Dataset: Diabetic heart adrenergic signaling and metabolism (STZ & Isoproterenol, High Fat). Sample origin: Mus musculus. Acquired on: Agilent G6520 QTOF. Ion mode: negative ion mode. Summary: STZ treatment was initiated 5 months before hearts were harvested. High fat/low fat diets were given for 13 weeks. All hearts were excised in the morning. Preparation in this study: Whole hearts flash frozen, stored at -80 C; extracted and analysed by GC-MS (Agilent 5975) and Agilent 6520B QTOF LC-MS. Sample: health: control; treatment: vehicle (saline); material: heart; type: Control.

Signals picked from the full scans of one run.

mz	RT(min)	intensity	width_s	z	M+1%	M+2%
590.525	1.56	9.5e3	33	1	45	-
774.512	1.56	8.9e3	25	1	53	17
766.508	1.57	2.4e4	23	1	52	13
626.501	1.61	3.6e4	30	1	43	42
247.028	1.71	4.5e3	11	1	13	37
577.315	1.82	6.8e3	19	-	-	-
600.488	1.84	7.9e3	14	1	43	50
575.303	1.87	5.3e3	18	-	-	-
626.321	1.89	4.0e4	19	1	38	-
554.313	1.89	2.3e4	20	1	31	-
556.300	1.89	2.2e4	18	1	30	-
566.299	1.89	5.9e3	20	1	43	26
628.304	1.90	3.8e4	19	1	33	15
604.286	1.90	1.7e4	21	-	-	-
578.312	1.90	1.5e4	19	1	41	87
530.280	1.90	1.3e4	23	1	37	42
552.289	1.90	1.1e4	21	1	38	-
409.217	1.90	1.1e4	18	1	26	8
461.269	1.90	7.7e3	20	1	32	-
437.237	1.90	6.7e3	17	1	27	-
582.330	1.90	6.6e3	17	-	-	-
480.288	1.90	6.2e3	21	-	-	-
435.233	1.90	6.0e3	18	1	28	-
655.533	1.90	4.9e3	22	-	-	-
415.285	1.92	1.6e4	20	1	29	20
59.009	1.92	1.5e4	19	-	-	-
481.215	1.92	1.4e4	19	1	32	-
727.965	1.92	5.4e3	18	-	-	-
413.271	1.94	1.5e4	20	1	29	-
558.304	1.94	4.9e3	17	1	33	28
513.206	1.94	4.4e3	20	1	33	-
995.975	1.95	2.8e4	18	1	24	-
433.219	1.95	6.8e3	18	1	25	-
602.282	1.97	3.3e4	22	1	33	-
598.290	1.97	8.8e3	18	-	-	-
310.211	1.97	6.2e3	15	-	-	-
605.290	1.97	6.1e3	21	-	-	-
327.217	1.99	1.6e4	17	1	26	-
279.218	2.00	8.6e4	16	1	20	-
590.527	2.00	3.3e4	17	1	43	12
277.107	2.00	7.7e3	21	1	19	-
618.557	2.00	7.0e3	16	1	49	-
389.250	2.00	6.9e3	19	-	-	-
305.233	2.00	5.4e3	18	1	28	-
135.003	2.00	5.1e3	20	-	-	-
309.207	2.02	2.1e4	16	-	-	-
282.237	2.04	2.3e4	17	-	-	-
283.248	2.04	2.1e4	18	-	-	-
309.259	2.04	1.7e4	17	1	24	-
445.168	2.04	9.3e3	20	1	33	-
329.235	2.04	7.1e3	17	-	-	-
121.032	2.07	2.1e4	15	1	9	-
331.249	2.07	4.8e3	16	-	-	-
281.234	2.09	1.1e5	17	-	-	-
255.219	2.10	7.2e4	16	1	18	-
336.310	2.10	2.1e4	12	-	-	-
303.217	2.10	1.1e4	13	1	23	-
237.085	2.10	9.9e3	19	1	14	-
405.139	2.10	8.6e3	15	-	-	-
253.203	2.10	5.7e3	16	1	28	-
650.547	2.12	1.2e4	17	1	46	-
223.016	2.12	1.0e4	11	-	-	-
337.307	2.12	8.5e3	12	1	20	-
285.208	2.12	8.4e3	13	1	28	-
239.047	2.12	8.4e3	11	1	23	-
401.307	2.12	7.6e3	5	-	-	-
641.543	2.12	6.8e3	13	-	-	-
159.073	2.12	6.7e3	20	-	-	-
165.031	2.12	6.5e3	11	1	17	-
297.033	2.12	5.7e3	8	1	27	20
311.277	2.12	5.2e3	15	1	24	-
193.060	2.12	5.0e3	20	-	-	-
313.081	2.14	7.6e3	25	-	-	-
766.510	2.15	1.4e5	7	1	47	13
790.509	2.15	6.9e4	7	1	48	25
774.514	2.15	6.1e4	8	1	47	16
273.060	2.15	9.5e3	11	1	13	38
848.565	2.15	9.3e3	7	-	-	-
793.535	2.15	6.5e3	9	-	-	-
802.544	2.15	5.4e3	13	1	51	-
600.490	2.15	4.7e3	6	-	-	-
437.230	2.15	4.6e3	6	-	-	-
365.230	2.15	4.5e3	9	1	18	-
716.500	2.15	4.5e3	10	-	-	-
750.515	2.15	4.5e3	10	-	-	-
626.503	2.17	1.6e5	7	1	44	42
822.548	2.17	4.7e4	13	1	48	46
391.242	2.17	1.6e4	9	1	25	-
872.562	2.17	9.9e3	10	1	53	44
393.251	2.17	8.4e3	10	1	26	23
796.532	2.17	6.4e3	13	1	52	43
652.515	2.17	6.0e3	7	-	-	-
421.284	2.17	5.5e3	12	1	28	-
794.529	2.17	4.7e3	10	-	-	-
419.274	2.19	5.3e3	9	1	32	-
587.297	2.19	5.0e3	14	1	49	64
513.313	2.19	4.6e3	8	1	29	43
447.305	2.19	4.6e3	10	1	27	42
603.472	2.19	4.4e3	8	-	-	-
679.503	2.20	2.5e4	14	-	-	-
630.476	2.20	2.0e4	9	-	-	-
631.468	2.20	1.7e4	11	1	39	12
672.561	2.20	4.7e3	16	-	-	-
678.523	2.22	1.8e4	15	-	-	-
680.518	2.22	1.5e4	13	-	-	-
577.318	2.22	6.5e3	15	-	-	-
705.490	2.24	1.2e4	13	1	46	-
602.500	2.24	6.9e3	13	-	-	-
707.500	2.24	4.8e3	12	1	48	-
682.560	2.27	4.4e4	15	1	51	-
684.569	2.27	3.3e4	15	1	46	29
731.507	2.27	8.9e3	11	1	49	47
654.480	2.29	3.8e4	6	-	-	-
729.495	2.29	5.4e3	11	1	53	-
655.479	2.30	8.9e4	11	-	-	-
653.466	2.30	8.9e4	9	-	-	-
656.536	2.30	6.8e4	14	-	-	-
677.518	2.30	2.8e4	9	-	-	-
670.560	2.30	1.1e4	15	1	45	-
668.548	2.30	6.9e3	12	-	-	-
709.915	2.30	5.1e3	16	-	-	-
646.544	2.30	4.9e3	5	-	-	-
955.938	2.32	5.0e5	16	1	19	34
614.503	2.32	6.9e4	10	1	40	38
657.519	2.32	3.3e4	11	-	-	-
658.540	2.32	2.7e4	13	-	-	-
703.481	2.32	1.4e4	14	1	51	-
134.885	2.32	9.1e3	11	-	-	-
642.531	2.34	2.6e4	12	1	42	34
681.497	2.34	2.5e4	11	-	-	-
441.113	2.34	2.5e4	10	1	33	47
640.518	2.34	2.4e4	9	1	47	-
982.955	2.34	1.9e4	16	1	23	6
1017.184	2.34	4.4e3	7	1	78	44
313.083	2.37	2.3e4	5	1	16	38
264.146	2.37	1.8e4	7	1	19	-
264.146	2.39	1.9e4	6	1	17	-
277.107	2.39	1.1e4	6	-	-	-
1123.635	2.39	9.1e3	6	-	-	-
1169.599	2.39	8.6e3	5	-	-	-
1171.602	2.39	7.0e3	5	1	43	25
836.513	2.39	6.9e3	10	1	61	-
514.281	2.39	5.3e3	9	-	-	-
552.288	2.40	6.6e4	7	1	32	-
481.216	2.40	4.2e4	6	1	29	-
598.292	2.40	2.7e4	6	1	33	-
121.032	2.40	2.5e4	4	1	6	-
1121.638	2.40	1.4e4	5	-	-	-
159.073	2.40	1.3e4	3	-	-	-
528.284	2.40	1.2e4	8	1	28	-
513.205	2.40	1.1e4	6	-	-	-
327.217	2.40	1.0e4	7	1	28	-
1097.602	2.40	9.5e3	8	1	57	59
507.230	2.40	8.6e3	5	-	-	-
457.216	2.40	7.9e3	7	1	30	-
483.229	2.40	7.5e3	5	1	36	-
1125.630	2.40	7.3e3	7	1	58	45
567.305	2.40	7.1e3	4	-	-	-
1048.534	2.40	6.9e3	6	-	-	-
1193.635	2.40	6.7e3	4	1	67	50
1062.548	2.40	5.0e3	5	-	-	-
626.322	2.42	3.9e5	5	1	35	35
578.321	2.42	1.2e5	5	1	31	-
580.330	2.42	1.0e5	5	1	30	-
504.288	2.42	2.0e4	7	1	31	-
433.217	2.42	1.9e4	8	1	27	-
506.303	2.42	1.3e4	8	1	45	-
538.327	2.42	1.3e4	6	1	36	-
976.533	2.42	1.0e4	7	1	55	32
152.986	2.42	8.5e3	8	-	-	-
1004.563	2.42	7.3e3	7	1	53	27
990.547	2.42	6.5e3	7	1	57	-
1149.666	2.42	6.0e3	5	1	64	35
297.229	2.42	5.6e3	6	1	29	-
295.213	2.42	5.3e3	5	-	-	-
303.218	2.42	5.1e3	6	-	-	-
461.247	2.42	4.7e3	8	1	40	-
554.323	2.44	3.9e5	6	1	28	-
435.232	2.44	2.6e4	8	1	27	-
481.287	2.44	1.9e4	8	1	22	-
494.303	2.44	1.5e4	8	1	28	-
568.336	2.44	1.1e4	6	1	34	-
540.315	2.44	9.1e3	6	1	32	-
1049.620	2.44	6.4e3	5	-	-	-
180.008	2.44	5.1e3	8	-	-	-
582.353	2.45	2.6e5	7	1	31	-
556.304	2.45	1.2e5	7	1	28	56
584.337	2.45	7.5e4	8	1	28	7
480.289	2.45	6.4e4	8	-	-	-
409.217	2.45	5.8e4	8	1	21	4
437.248	2.45	4.3e4	9	1	23	5
508.318	2.45	4.1e4	8	1	29	-
932.565	2.45	1.2e4	7	1	50	15
463.263	2.45	1.0e4	9	-	-	-
522.334	2.45	9.1e3	8	1	33	-
1077.660	2.45	8.5e3	6	1	60	40
464.272	2.45	8.3e3	6	1	32	-
904.534	2.45	7.8e3	7	1	52	18
459.230	2.45	5.7e3	9	-	-	-
946.581	2.45	4.8e3	7	1	53	21
530.280	2.47	9.4e4	11	1	27	36
560.308	2.47	2.2e4	11	1	29	9
1053.625	2.47	8.4e3	7	1	52	47
596.363	2.47	5.0e3	7	1	33	-
1025.593	2.47	5.0e3	8	1	55	56
590.288	2.47	4.9e3	7	-	-	-
960.594	2.47	4.7e3	7	1	51	21
134.038	2.48	5.9e3	8	-	-	-
111.012	2.52	2.8e4	14	1	7	-
498.908	2.62	6.7e3	6	-	-	-
489.256	2.75	7.4e3	8	1	34	-
279.024	2.77	3.6e4	28	1	11	36
243.048	2.80	2.2e4	29	1	13	-
582.212	2.83	2.4e4	13	1	31	42
546.237	2.85	6.3e3	13	1	36	18
1049.524	2.87	3.9e4	9	1	60	30
327.216	2.87	3.1e4	11	1	27	-
1071.505	2.87	1.0e4	10	1	62	31
528.280	2.87	5.6e3	13	1	30	-
524.257	2.88	8.6e5	12	1	33	11
473.261	2.90	8.0e3	8	1	45	-
1025.524	2.90	8.0e3	9	1	55	-
193.059	2.90	5.3e3	44	1	10	-
303.217	2.90	4.7e3	13	1	25	-
421.207	2.92	2.1e5	8	1	23	8
500.256	2.92	7.8e4	13	1	29	12
460.262	2.92	1.1e4	12	1	26	-
462.278	2.93	4.3e4	12	1	26	-
1003.540	2.93	5.6e3	10	1	59	-
1005.555	2.95	8.6e3	9	1	52	23
321.194	2.95	5.1e3	7	-	-	-
196.026	2.97	5.7e3	16	-	-	-
436.263	2.98	6.3e4	13	1	26	5
368.959	2.98	3.1e4	8	1	8	-
121.021	2.98	7.3e3	11	1	13	-
307.179	2.98	5.1e3	10	1	21	-
412.947	2.98	4.9e3	7	-	-	-
506.303	2.98	4.6e3	13	1	35	-
337.188	2.98	4.5e3	8	1	25	-
478.272	3.00	1.0e5	12	1	25	-
476.257	3.00	6.7e4	12	1	26	-
464.293	3.02	3.0e4	17	-	-	-
283.248	3.02	1.2e4	20	1	18	-
480.288	3.03	2.5e5	15	1	25	5
293.163	3.03	2.6e4	9	1	16	9
961.584	3.03	4.6e3	8	-	-	-
452.258	3.05	1.1e5	13	1	24	4
538.243	3.07	9.9e3	15	-	-	-
353.186	3.07	5.8e3	9	-	-	-
510.213	3.07	4.6e3	14	1	31	39
309.159	3.08	7.8e3	8	1	17	-
279.148	3.10	7.0e3	9	1	18	-
237.084	3.12	1.3e4	44	1	13	-
297.103	3.12	5.7e3	35	1	18	-
540.246	3.13	4.6e3	18	1	35	15
265.133	3.16	5.9e4	8	1	13	6
339.183	3.18	2.9e4	10	1	22	-
466.282	3.18	7.8e3	21	-	-	-
465.286	3.20	1.8e4	11	-	-	-
239.054	3.21	5.4e3	7	1	16	-
325.168	3.23	1.1e5	10	1	21	7
134.038	3.23	1.0e4	31	-	-	-
207.126	3.25	1.1e4	11	1	17	-
865.475	3.26	1.6e4	11	-	-	-
207.057	3.28	5.3e3	90	-	-	-
183.000	3.30	5.5e3	14	1	22	-
311.152	3.31	1.2e5	10	1	20	7
309.130	3.33	6.3e3	9	-	-	-
838.502	3.35	4.6e3	62	-	-	-
390.249	3.36	9.3e3	12	-	-	-
979.980	3.40	1.2e5	89	-	-	-
297.137	3.40	3.9e4	11	1	20	6
388.233	3.40	6.0e3	13	1	26	-
980.982	3.46	2.7e4	88	-	-	-
407.276	3.46	2.2e4	10	1	31	-
386.218	3.46	9.2e3	13	1	25	-
409.289	3.48	5.2e3	12	1	34	-
405.137	3.50	7.5e3	58	-	-	-
362.219	3.50	4.9e3	13	-	-	-
817.470	3.51	1.5e4	15	1	53	-
888.541	3.58	4.2e4	26	1	54	54
355.247	3.60	8.3e4	14	1	27	-
891.527	3.60	1.1e4	29	1	30	9
867.498	3.61	9.8e3	46	-	-	-
157.026	3.61	6.9e3	30	-	-	-
864.499	3.63	4.3e4	38	-	-	-
357.262	3.65	5.1e4	15	1	26	-
285.240	3.66	6.2e3	13	-	-	-
865.502	3.68	2.3e4	40	-	-	-
866.499	3.68	2.0e4	43	-	-	-
359.276	3.68	9.0e3	16	1	29	-
814.504	3.70	6.4e3	49	1	54	-
1156.752	3.71	1.6e4	15	1	80	66
327.217	3.73	4.4e6	16	1	25	-
507.274	3.73	2.4e4	15	1	32	-
365.198	3.73	1.8e4	18	1	25	-
385.176	3.73	6.4e3	14	1	28	-
604.436	3.73	5.9e3	20	-	-	-
191.169	3.73	4.7e3	17	1	17	-
331.247	3.75	4.9e5	16	1	22	-
363.192	3.75	3.4e4	17	1	24	-
329.232	3.76	1.8e6	16	1	24	-
333.261	3.76	4.6e4	15	1	20	-
367.212	3.76	4.7e3	21	1	30	-
325.200	3.78	8.8e3	17	1	34	-
509.287	3.78	8.3e3	16	1	30	-
130.078	3.79	7.8e4	38	-	-	-
539.255	3.79	2.6e4	19	1	32	12
317.231	3.79	6.9e3	13	-	-	-
315.216	3.84	1.2e4	16	1	26	-
131.081	3.86	6.2e3	39	-	-	-
303.218	3.88	1.9e6	15	1	22	-
305.233	3.88	7.0e5	15	1	20	-
335.278	3.88	1.8e4	16	1	26	-
1132.752	3.88	7.1e3	15	1	71	-
307.248	3.89	2.5e5	15	1	21	-
483.274	3.89	9.6e3	16	1	32	-
259.228	3.89	4.9e3	16	-	-	-
339.190	3.93	8.0e3	19	1	26	-
309.264	3.94	7.2e5	16	1	21	-
301.202	3.94	2.0e5	16	1	22	-
295.248	3.94	4.2e4	17	1	22	-
769.478	3.94	1.8e4	20	1	49	14
293.232	3.94	1.1e4	13	1	23	-
323.278	3.96	1.1e4	18	1	27	-
1110.767	4.01	1.8e4	17	1	59	-
321.227	4.01	6.3e3	11	1	30	-
377.217	4.01	6.2e3	19	1	31	-
281.234	4.03	5.3e6	17	1	20	-
1108.754	4.03	2.1e4	17	1	72	-
461.290	4.03	1.1e4	16	1	28	-
583.444	4.04	7.1e3	14	1	39	-
491.262	4.04	6.5e3	16	-	-	-
179.045	4.06	1.8e4	29	-	-	-
298.266	4.06	6.2e3	10	-	-	-
750.513	4.06	4.6e3	32	1	59	-
279.219	4.08	9.8e6	17	1	23	-
766.509	4.08	1.2e5	31	1	47	13
774.514	4.08	8.0e4	27	1	49	17
459.276	4.08	2.0e4	15	1	28	-
819.486	4.08	1.5e4	17	1	51	20
581.430	4.08	7.6e3	12	1	42	-
1066.802	4.08	6.1e3	15	1	82	82
317.203	4.08	4.6e3	9	-	-	-
283.249	4.09	1.2e6	18	1	20	2
337.294	4.09	9.2e4	18	1	26	4
1084.755	4.09	9.3e3	16	1	77	61
375.204	4.09	7.8e3	17	-	-	-
217.018	4.11	1.6e4	70	-	-	-
742.509	4.11	9.5e3	22	1	51	17
792.520	4.11	8.5e3	32	-	-	-
817.483	4.11	7.9e3	21	1	65	-
793.514	4.11	4.9e3	25	-	-	-
269.234	4.13	7.8e4	15	1	19	-
267.218	4.13	7.3e4	14	1	19	-
215.020	4.13	4.5e4	68	-	-	-
801.477	4.13	3.0e4	16	1	51	17
277.203	4.14	5.8e5	12	1	19	-
618.451	4.14	5.8e3	25	-	-	-
1060.754	4.14	5.7e3	14	1	74	-
275.187	4.16	1.4e4	11	1	22	-
255.219	4.18	4.4e6	11	1	18	2
351.204	4.18	9.1e3	11	1	25	-
311.278	4.19	4.7e4	26	1	22	4
1176.193	4.19	1.0e4	10	1	41	10
265.203	4.19	9.9e3	12	1	25	-
253.204	4.21	9.5e5	11	1	19	-
172.980	4.21	2.3e4	9	1	8	6
321.028	4.23	1.3e4	9	1	19	10
343.211	4.24	1.8e4	17	1	25	-
293.196	4.24	1.1e4	21	-	-	-
816.500	4.24	7.1e3	33	-	-	-
345.225	4.24	5.8e3	22	-	-	-
251.188	4.26	1.5e5	11	1	17	-
241.204	4.26	1.1e5	11	1	17	2
295.213	4.26	3.0e4	11	1	24	-
249.172	4.28	2.1e4	12	1	18	-
351.309	4.28	9.6e3	18	1	33	-
181.060	4.28	5.6e3	78	-	-	-
239.188	4.29	9.8e3	12	1	19	-
296.120	4.31	1.0e4	33	1	18	-
113.016	4.31	5.5e3	69	1	12	-
555.248	4.33	8.3e3	16	1	33	28
247.156	4.33	4.5e3	12	1	25	-
325.293	4.34	8.4e3	24	1	23	-
227.188	4.36	2.2e5	13	1	15	2
269.200	4.38	1.3e4	12	1	21	-
405.137	4.38	1.1e4	55	1	32	-
225.173	4.39	6.9e4	14	1	16	-
319.211	4.39	2.1e4	15	1	23	-
511.280	4.39	7.8e3	20	1	30	8
116.063	4.42	5.0e5	39	1	6	-
509.265	4.42	1.9e4	19	1	29	-
367.088	4.42	1.4e4	52	1	15	-
237.172	4.42	1.1e4	14	1	18	-
188.975	4.42	4.8e3	10	-	-	-
317.196	4.44	6.0e3	17	-	-	-
267.183	4.47	2.0e4	12	1	19	-
310.110	4.47	1.3e4	17	-	-	-
223.157	4.49	3.8e4	15	1	16	-
